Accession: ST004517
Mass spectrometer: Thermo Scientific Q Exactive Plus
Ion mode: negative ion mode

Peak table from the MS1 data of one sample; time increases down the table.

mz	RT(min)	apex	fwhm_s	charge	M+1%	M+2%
304.915	0.64	3.0e6	4	1	6	2
158.979	0.65	1.9e7	4	1	2	10
174.956	0.65	1.8e7	4	1	3	1
288.937	0.65	8.7e6	4	1	13	13
402.917	0.65	2.9e6	3	1	32	26
159.979	0.65	2.2e6	4	1	13	5
418.895	0.65	2.0e6	4	1	16	14
130.984	0.65	1.7e6	4	1	3	13
289.950	0.65	1.2e6	4	1	27	25
386.940	0.65	1.1e6	3	-	-	-
272.959	0.67	1.0e7	4	1	27	26
114.989	0.67	1.3e6	4	1	10	14
202.120	0.68	1.7e6	3	-	-	-
274.141	0.68	1.6e6	3	-	-	-
145.098	0.69	1.0e7	3	1	6	-
211.084	0.69	1.6e6	3	-	-	-
260.126	0.69	1.6e6	3	-	-	-
255.110	0.69	1.1e6	2	-	-	-
154.062	0.71	1.2e7	3	1	6	-
213.086	0.71	8.6e6	3	1	7	-
281.073	0.71	1.6e6	2	-	-	-
164.948	0.72	1.4e7	2	-	-	-
186.930	0.72	8.2e6	2	-	-	-
270.891	0.72	7.3e6	2	-	-	-
222.050	0.72	5.6e6	4	1	8	-
180.922	0.72	3.3e6	2	-	-	-
338.878	0.72	3.3e6	2	-	-	-
98.964	0.72	1.6e6	2	-	-	-
97.959	0.72	1.3e6	2	-	-	-
112.986	0.73	6.4e7	3	1	2	-
241.092	0.73	4.7e6	4	-	-	-
316.948	0.73	4.5e6	3	-	-	-
286.865	0.73	3.4e6	3	-	-	-
257.066	0.73	1.7e6	3	-	-	-
406.866	0.73	1.6e6	5	-	-	-
325.054	0.73	1.2e6	3	-	-	-
309.080	0.73	1.1e6	4	-	-	-
128.960	0.75	1.7e7	3	-	-	-
264.935	0.75	1.2e7	2	-	-	-
248.961	0.75	1.1e7	3	-	-	-
